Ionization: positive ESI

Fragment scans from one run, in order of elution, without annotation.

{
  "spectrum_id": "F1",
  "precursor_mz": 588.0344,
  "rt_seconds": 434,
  "mz": [108.0905,124.0785,137.1050,155.0995,177.1235,221.1241,265.1468,399.2352,519.2824,580.5069,581.1709,585.3923,586.0294,588.0294],
  "intensity": [11,9,16,15,10,9,14,10,11,16,9,16,11,100]
}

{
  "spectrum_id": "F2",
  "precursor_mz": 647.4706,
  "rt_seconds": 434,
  "mz": [228.0835,257.2509,277.1017,287.1327,310.9194,344.2492,375.2035,397.3006,461.7682,478.3210,505.0945,615.7370,644.0140,647.4708],
  "intensity": [5,5,6,6,5,7,5,5,5,5,5,8,13,100]
}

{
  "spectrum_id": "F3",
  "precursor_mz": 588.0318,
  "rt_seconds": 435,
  "mz": [89.0602,108.0876,117.0874,137.1020,166.1256,175.1331,232.1297,254.1452,291.2084,425.3070,584.8848,586.0356,586.3702,588.0294],
  "intensity": [8,7,4,4,5,8,4,5,4,4,6,8,4,100]
}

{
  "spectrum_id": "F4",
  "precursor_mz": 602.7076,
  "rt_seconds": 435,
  "mz": [81.0331,87.0432,117.0914,146.0938,175.1311,190.1212,197.1119,221.1381,344.2655,366.2647,545.3635,596.3804,600.6964,602.7092],
  "intensity": [9,8,13,7,15,12,8,12,9,8,9,8,8,100]
}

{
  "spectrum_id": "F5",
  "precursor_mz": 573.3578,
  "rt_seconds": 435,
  "mz": [89.0593,133.0661,166.0858,188.0994,199.1355,210.1158,232.1329,257.8145,300.7267,506.3392,522.3871,565.3296,571.3531,573.3563],
  "intensity": [10,7,6,7,7,9,8,7,7,7,7,7,8,100]
}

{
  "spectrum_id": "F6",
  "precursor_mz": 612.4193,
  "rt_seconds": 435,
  "mz": [87.0438,108.0805,109.0825,117.0870,133.0859,177.1152,203.0696,233.1758,267.7321,389.2910,393.3309,430.3700,609.9429,612.4113],
  "intensity": [9,9,9,12,21,9,9,13,13,11,11,9,11,100]
}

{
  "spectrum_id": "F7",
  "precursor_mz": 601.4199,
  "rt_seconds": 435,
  "mz": [81.0287,157.1012,177.1080,186.1220,215.1431,235.7845,257.8157,300.2206,308.2184,310.2366,367.8781,565.7578,593.5513,599.4935],
  "intensity": [35,70,92,66,100,49,38,46,51,62,42,59,42,37]
}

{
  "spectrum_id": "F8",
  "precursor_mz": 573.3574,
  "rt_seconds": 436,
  "mz": [89.0583,102.0670,133.0852,177.1086,232.1285,235.7928,243.1497,344.7497,421.2819,515.3833,570.3232,571.3531,571.6938,573.3575],
  "intensity": [6,4,8,9,4,3,5,3,4,4,5,7,4,100]
}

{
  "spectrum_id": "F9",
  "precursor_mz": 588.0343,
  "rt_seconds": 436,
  "mz": [117.0898,139.1368,150.9675,166.1188,210.1140,265.1637,306.1807,322.2378,328.1173,377.2114,523.3320,584.8859,585.3913,588.0321],
  "intensity": [21,8,7,7,10,7,7,7,8,7,7,11,8,100]
}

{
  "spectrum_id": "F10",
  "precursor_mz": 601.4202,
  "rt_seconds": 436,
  "mz": [117.0904,157.1030,175.1330,186.1241,199.1301,215.1437,233.1574,244.1646,389.2764,390.2563,429.2740,447.2808,564.3649,596.3942],
  "intensity": [67,43,38,100,36,32,49,38,27,30,39,38,30,28]
}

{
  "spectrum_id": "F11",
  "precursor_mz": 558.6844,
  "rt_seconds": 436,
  "mz": [89.0578,155.0966,175.1321,217.0989,260.2633,344.2415,461.3253,492.6640,519.2155,529.8398,537.8473,556.6694,557.0081,558.6835],
  "intensity": [11,6,12,6,6,6,7,9,10,9,6,9,5,100]
}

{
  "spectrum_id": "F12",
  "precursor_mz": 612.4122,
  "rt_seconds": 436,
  "mz": [115.0760,117.0892,157.1270,190.1312,302.2062,323.8486,328.2044,351.1714,573.6810,582.3193,583.3669,609.3990,610.3740,612.4110],
  "intensity": [7,17,7,7,6,7,6,6,7,7,7,8,15,100]
}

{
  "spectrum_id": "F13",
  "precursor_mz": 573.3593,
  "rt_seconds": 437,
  "mz": [188.1079,191.1173,199.0902,207.0580,243.1437,265.1696,277.1698,289.1978,313.2843,322.7456,507.2632,571.3994,571.6873,573.3593],
  "intensity": [9,6,9,5,7,6,6,5,7,11,5,7,10,100]
}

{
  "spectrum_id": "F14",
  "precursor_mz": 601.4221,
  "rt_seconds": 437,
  "mz": [85.0973,99.0800,117.0918,150.0630,157.1020,177.1099,186.1229,200.1394,232.1528,256.8206,302.7188,322.2329,429.2877,522.7298],
  "intensity": [33,32,100,32,74,33,59,37,47,35,38,48,41,40]
}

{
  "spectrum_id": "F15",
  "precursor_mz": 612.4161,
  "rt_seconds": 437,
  "mz": [81.0317,87.0431,101.0922,133.0985,175.1441,197.1494,226.1633,256.9564,302.2146,393.3468,399.3683,416.2685,588.6868,612.4153],
  "intensity": [5,6,9,6,5,6,4,4,5,5,4,4,5,100]
}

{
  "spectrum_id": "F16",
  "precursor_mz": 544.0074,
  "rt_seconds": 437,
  "mz": [89.0588,122.0623,133.0842,144.0782,177.1176,188.1062,221.1409,322.2481,411.9967,522.6734,540.8511,541.2921,542.3517,544.0056],
  "intensity": [7,4,16,5,5,13,6,6,5,6,4,4,7,100]
}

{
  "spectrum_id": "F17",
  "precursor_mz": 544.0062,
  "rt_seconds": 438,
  "mz": [89.0606,113.1364,124.0770,133.0867,177.1121,255.1200,377.2125,481.3434,537.3182,541.3624,541.8494,542.0021,542.3311,544.0063],
  "intensity": [15,3,5,4,4,3,4,3,3,10,3,6,4,100]
}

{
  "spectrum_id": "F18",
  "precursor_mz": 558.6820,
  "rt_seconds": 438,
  "mz": [144.0813,146.0941,161.1195,166.0922,188.1044,201.1178,206.1389,243.1159,287.1435,378.1834,544.0029,551.6918,553.0668,558.6796],
  "intensity": [10,7,7,13,8,8,7,8,7,6,7,10,8,100]
}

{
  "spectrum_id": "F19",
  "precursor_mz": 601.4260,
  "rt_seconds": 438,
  "mz": [81.0313,101.0972,117.0917,141.1698,157.1006,157.1233,175.1265,176.1336,186.1259,233.1701,273.1820,279.2258,448.2946,563.3782],
  "intensity": [60,59,58,40,63,41,48,50,100,67,93,62,52,66]
}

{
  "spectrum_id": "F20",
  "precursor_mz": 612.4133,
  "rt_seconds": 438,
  "mz": [99.0802,101.0958,117.0920,144.0782,175.1337,187.1336,215.1474,284.1904,371.2240,503.1087,558.6642,581.0604,609.4118,612.4139],
  "intensity": [3,4,6,5,6,4,4,3,4,3,3,3,5,100]
}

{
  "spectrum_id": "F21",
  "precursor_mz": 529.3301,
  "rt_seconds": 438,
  "mz": [89.0593,95.0769,102.0668,119.0838,166.0893,188.1019,344.7596,493.5107,516.2870,521.9980,527.2202,527.3192,527.6639,529.3313],
  "intensity": [11,6,5,5,10,10,5,5,6,7,6,5,7,100]
}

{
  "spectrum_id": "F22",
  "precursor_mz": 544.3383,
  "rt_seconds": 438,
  "mz": [89.0551,144.0748,146.0867,166.0891,188.0943,210.1145,310.8778,423.3634,461.9344,471.3319,527.4007,542.1282,542.6555,544.3427],
  "intensity": [7,7,7,7,7,8,8,8,7,10,12,8,7,100]
}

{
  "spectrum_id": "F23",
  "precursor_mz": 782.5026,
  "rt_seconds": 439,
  "mz": [151.1089,221.1477,251.1604,477.0372,486.3177,501.2888,544.3551,603.5172,749.5008,773.0887,779.5547,780.0637,780.5296,782.5026],
  "intensity": [3,3,3,3,3,3,4,4,5,3,6,4,4,100]
}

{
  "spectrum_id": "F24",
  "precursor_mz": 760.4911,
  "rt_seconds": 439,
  "mz": [133.0837,199.1207,221.1456,243.1484,264.1792,350.1728,397.2524,399.8119,560.5273,677.4120,750.0102,758.0130,758.5184,760.4883],
  "intensity": [6,5,8,4,6,5,5,5,6,4,9,13,11,100]
}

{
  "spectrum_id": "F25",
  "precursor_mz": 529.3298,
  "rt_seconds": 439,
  "mz": [89.0586,95.0159,115.0858,133.0857,156.1042,163.0198,210.1152,232.1279,287.1768,348.1688,520.6677,527.3056,527.3984,529.3326],
  "intensity": [5,3,4,6,4,3,3,4,5,4,4,9,6,100]
}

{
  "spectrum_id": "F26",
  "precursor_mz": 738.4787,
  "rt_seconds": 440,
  "mz": [87.0430,99.1165,101.0993,133.0813,177.1108,256.9426,413.8892,727.4864,735.5328,735.9922,736.2841,736.4631,736.5105,738.4720],
  "intensity": [5,3,3,5,3,4,4,3,6,7,4,7,5,100]
}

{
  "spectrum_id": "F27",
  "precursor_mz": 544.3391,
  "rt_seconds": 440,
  "mz": [166.0924,188.1060,196.9939,210.1110,221.7899,235.7849,260.2422,275.2946,395.3081,526.9807,528.4159,542.0281,542.3616,544.3422],
  "intensity": [6,5,5,5,6,5,6,6,5,9,6,6,9,100]
}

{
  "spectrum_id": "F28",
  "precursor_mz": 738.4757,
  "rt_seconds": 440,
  "mz": [80.0522,89.0579,144.0758,155.1091,177.1126,199.1286,221.1434,309.1848,496.2854,626.3729,735.5048,735.9980,736.4896,738.4730],
  "intensity": [3,2,3,2,3,3,3,2,2,3,3,13,9,100]
}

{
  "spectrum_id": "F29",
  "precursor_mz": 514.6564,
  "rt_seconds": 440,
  "mz": [124.0793,144.0741,160.0273,166.0880,211.0477,287.1786,345.2661,373.2637,432.8996,453.3600,470.3324,505.2855,512.9928,514.6535],
  "intensity": [7,8,5,10,5,8,7,6,8,6,11,6,7,100]
}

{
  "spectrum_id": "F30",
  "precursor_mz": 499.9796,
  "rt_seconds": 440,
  "mz": [81.0705,87.0404,124.0778,175.1499,298.1718,462.7854,465.2978,466.2987,466.8377,474.9757,496.8369,497.3308,497.9835,499.9810],
  "intensity": [6,7,7,12,7,6,7,7,8,6,10,7,6,100]
}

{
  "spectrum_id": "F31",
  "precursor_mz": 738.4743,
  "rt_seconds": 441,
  "mz": [89.0539,97.0641,133.0860,146.1028,289.1575,331.6981,483.3436,575.4941,601.3419,735.4838,735.5280,736.0018,736.5107,738.4725],
  "intensity": [2,2,4,3,2,2,2,2,2,3,5,10,8,100]
}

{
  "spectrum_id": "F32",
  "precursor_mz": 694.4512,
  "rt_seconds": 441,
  "mz": [133.0851,155.1001,164.1077,168.1052,215.1489,221.1403,243.1607,284.2679,313.3084,457.2968,691.4991,691.9648,692.4641,694.4468],
  "intensity": [6,4,4,3,7,13,6,4,4,4,8,6,8,100]
}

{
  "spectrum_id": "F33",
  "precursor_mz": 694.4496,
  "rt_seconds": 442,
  "mz": [89.0575,133.0861,177.1095,199.1248,221.1269,243.1529,254.1440,267.2286,313.3068,530.0004,691.5099,691.9732,692.4911,694.4492],
  "intensity": [4,4,3,4,2,2,1,1,2,1,3,10,4,100]
}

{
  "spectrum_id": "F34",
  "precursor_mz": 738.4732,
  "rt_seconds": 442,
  "mz": [89.0607,133.0830,160.0505,221.0693,260.0858,282.1570,284.2166,705.4817,707.5326,735.5167,735.9949,736.4619,736.5089,738.4742],
  "intensity": [3,4,3,2,3,3,3,3,3,3,9,5,9,100]
}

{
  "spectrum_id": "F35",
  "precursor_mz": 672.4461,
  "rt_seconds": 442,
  "mz": [89.0596,133.0876,155.0966,168.1079,177.1157,243.1538,265.1693,344.2580,441.3239,549.7985,661.9510,669.4293,669.9584,670.4537],
  "intensity": [41,100,59,43,92,37,30,31,38,31,39,37,59,83]
}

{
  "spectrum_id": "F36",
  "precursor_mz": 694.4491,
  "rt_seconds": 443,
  "mz": [89.0624,133.0834,177.1105,221.1441,243.1525,265.1631,290.1392,357.3365,683.4468,690.9146,691.5186,691.9628,692.4713,694.4481],
  "intensity": [2,3,2,2,4,1,2,2,2,1,3,10,6,100]
}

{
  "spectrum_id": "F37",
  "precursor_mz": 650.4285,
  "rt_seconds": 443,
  "mz": [89.0617,113.1338,133.0852,179.1204,184.0707,199.1266,265.1700,287.1386,640.4501,647.4623,647.9406,648.4442,648.9146,650.4196],
  "intensity": [5,3,5,3,4,4,4,4,3,10,5,9,5,100]
}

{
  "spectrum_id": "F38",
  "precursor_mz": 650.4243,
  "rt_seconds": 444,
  "mz": [89.0585,133.0835,155.0972,175.1303,177.1125,186.1284,210.1165,309.2096,549.3558,639.4783,647.4896,647.9457,648.4412,650.4230],
  "intensity": [5,4,2,3,4,2,3,2,2,2,3,4,9,100]
}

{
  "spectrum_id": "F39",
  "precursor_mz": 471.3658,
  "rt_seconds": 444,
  "mz": [87.0425,107.0898,137.0960,237.0799,251.0497,383.2411,407.3390,426.4442,439.2877,455.3178,465.7730,468.3379,469.3633,471.3647],
  "intensity": [3,2,3,4,3,3,2,3,3,3,3,3,8,100]
}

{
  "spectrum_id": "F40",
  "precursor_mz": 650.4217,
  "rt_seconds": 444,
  "mz": [102.0675,117.0883,131.0705,133.0830,177.1146,199.1276,208.1355,243.1525,244.1652,276.1553,639.4319,647.9427,648.4492,650.4235],
  "intensity": [1,2,2,2,2,2,2,2,2,1,1,7,8,100]
}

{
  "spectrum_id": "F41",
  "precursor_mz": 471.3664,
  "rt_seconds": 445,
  "mz": [83.0833,108.0864,109.0999,123.1149,145.1009,177.0902,202.1181,219.0959,221.1030,427.3260,438.2545,451.3657,454.3077,471.3653],
  "intensity": [5,4,4,4,4,4,4,4,4,4,4,3,3,100]
}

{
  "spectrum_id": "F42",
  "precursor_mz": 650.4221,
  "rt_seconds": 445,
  "mz": [89.0586,117.0902,133.0865,175.1386,177.1098,210.1137,226.2817,237.1545,366.2808,433.2799,647.4240,647.9538,648.4158,650.4221],
  "intensity": [4,2,2,3,5,2,3,3,2,3,4,5,2,100]
}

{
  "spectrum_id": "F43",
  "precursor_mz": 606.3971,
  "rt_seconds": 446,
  "mz": [89.0569,133.0890,139.1499,177.1114,188.1049,243.1531,265.1657,353.2296,376.2016,411.3655,552.4023,595.4186,604.4236,606.3952],
  "intensity": [3,3,2,2,3,3,2,2,2,2,2,2,3,100]
}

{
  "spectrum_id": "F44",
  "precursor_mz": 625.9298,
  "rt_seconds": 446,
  "mz": [243.9373,245.9371,247.9300,269.9319,331.9605,393.9709,477.9925,478.9865,540.0076,541.0085,622.0300,623.0307,624.0352,625.9263],
  "intensity": [4,10,4,6,5,9,6,6,7,5,39,100,16,5]
}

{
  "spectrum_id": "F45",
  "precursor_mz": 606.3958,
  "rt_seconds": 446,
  "mz": [89.0584,117.0922,133.0847,155.0962,177.1085,188.1040,232.1337,243.1578,595.4048,595.9187,603.4454,603.9274,604.4219,606.3959],
  "intensity": [5,1,2,1,2,1,1,2,2,3,3,5,6,100]
}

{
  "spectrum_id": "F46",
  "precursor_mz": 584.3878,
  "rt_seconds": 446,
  "mz": [85.0999,89.0576,117.0902,133.0858,177.1117,283.1841,311.2040,313.3112,515.3062,573.3925,579.8524,582.3555,582.3997,584.3810],
  "intensity": [5,3,4,9,5,2,2,2,2,4,2,2,2,100]
}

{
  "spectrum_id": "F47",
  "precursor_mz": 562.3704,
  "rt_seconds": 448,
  "mz": [85.1038,133.0871,177.1096,221.1387,232.1300,285.8730,309.1864,313.3126,551.3843,551.8785,559.1279,560.1414,560.3884,562.3685],
  "intensity": [2,5,3,2,2,2,2,2,2,2,9,4,2,100]
}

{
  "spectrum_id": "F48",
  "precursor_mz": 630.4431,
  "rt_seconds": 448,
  "mz": [83.0885,115.0743,118.0978,157.1011,177.1158,186.1237,244.1671,331.7352,360.2551,389.2607,390.2455,621.4171,628.4093,628.9088],
  "intensity": [3,4,4,4,6,6,3,4,3,4,3,5,100,57]
}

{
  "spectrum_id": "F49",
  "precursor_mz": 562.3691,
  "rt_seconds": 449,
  "mz": [89.0586,133.0854,177.1117,243.1453,322.7381,333.1780,439.2517,551.3720,559.1321,559.3614,559.8901,560.1333,560.3994,562.3683],
  "intensity": [2,5,4,1,1,1,1,2,3,1,3,2,5,100]
}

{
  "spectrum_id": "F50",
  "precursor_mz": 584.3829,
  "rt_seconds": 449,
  "mz": [80.0539,89.0570,102.0676,133.0867,188.0988,199.1179,243.1549,344.2583,540.2603,573.4051,573.8839,581.9134,582.4049,584.3822],
  "intensity": [2,3,2,2,2,1,1,2,1,3,1,1,2,100]
}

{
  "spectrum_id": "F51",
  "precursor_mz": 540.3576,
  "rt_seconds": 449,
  "mz": [89.0624,108.0845,133.0867,164.1052,177.1116,179.1460,188.1023,195.1026,199.1238,219.1339,226.1780,537.3299,537.8696,540.3572],
  "intensity": [3,2,7,2,7,2,2,1,2,2,1,3,2,100]
}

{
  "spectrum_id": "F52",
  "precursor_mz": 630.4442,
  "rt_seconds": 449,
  "mz": [87.0407,117.0904,157.1034,186.1250,215.1448,244.1680,273.1887,389.2610,447.3017,448.3048,505.3380,563.3691,628.4101,628.9098],
  "intensity": [10,24,11,31,11,25,11,17,12,13,16,10,83,100]
}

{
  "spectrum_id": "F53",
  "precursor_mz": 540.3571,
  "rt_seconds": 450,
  "mz": [85.1026,89.0577,133.0851,161.1177,177.1111,199.1248,221.1361,243.1526,418.2419,529.8701,537.3516,537.8782,538.3571,540.3558],
  "intensity": [1,3,8,1,2,1,1,1,1,4,1,1,1,100]
}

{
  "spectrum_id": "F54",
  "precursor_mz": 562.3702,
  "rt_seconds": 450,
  "mz": [87.0422,89.0586,117.0890,133.0844,177.1114,199.1236,475.2897,551.8961,559.1298,559.3793,559.4216,560.1398,560.3870,562.3688],
  "intensity": [2,5,2,3,3,4,1,2,2,1,2,2,3,100]
}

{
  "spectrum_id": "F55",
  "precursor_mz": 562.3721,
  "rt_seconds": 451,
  "mz": [89.0577,133.0804,155.0994,219.1702,232.1200,243.8112,291.1559,505.2918,551.8746,552.4238,558.8460,559.8709,560.4127,562.3691],
  "intensity": [3,3,3,3,2,1,2,2,1,2,2,3,2,100]
}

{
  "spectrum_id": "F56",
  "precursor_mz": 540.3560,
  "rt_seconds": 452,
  "mz": [133.0857,144.0785,177.0995,199.1226,276.1648,300.2329,333.2644,411.3022,508.3629,529.3654,529.8610,533.2933,538.6812,540.3550],
  "intensity": [7,2,2,2,2,2,2,2,2,3,3,2,2,100]
}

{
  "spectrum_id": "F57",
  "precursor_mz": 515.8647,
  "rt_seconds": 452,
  "mz": [133.0847,144.0779,177.1143,178.1166,188.0998,300.2293,313.3100,346.9438,373.7016,445.3863,479.3171,481.2681,494.5768,513.6778],
  "intensity": [100,33,73,22,24,23,25,26,23,41,32,24,24,30]
}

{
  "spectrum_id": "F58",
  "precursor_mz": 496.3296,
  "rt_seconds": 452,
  "mz": [89.0574,99.1180,133.0877,177.1179,199.1338,210.1156,227.1267,373.2151,373.7147,384.7415,485.3379,493.3227,494.3380,496.3289],
  "intensity": [4,1,6,3,1,2,1,3,2,1,2,3,1,100]
}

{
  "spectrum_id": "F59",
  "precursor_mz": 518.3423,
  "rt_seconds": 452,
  "mz": [99.1163,102.0583,133.0861,155.1785,171.0176,199.1233,210.1191,221.1345,245.1412,311.3069,395.7253,397.3399,475.0474,518.3430],
  "intensity": [2,2,3,4,2,3,3,2,3,2,4,2,2,100]
}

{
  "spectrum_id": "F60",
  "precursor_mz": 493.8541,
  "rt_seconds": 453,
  "mz": [89.0574,99.1140,109.1064,133.0853,155.1719,166.0865,177.1135,188.0981,265.1813,276.1604,307.2600,321.0783,372.7179,373.2038],
  "intensity": [54,31,28,100,34,47,66,27,26,26,28,31,28,28]
}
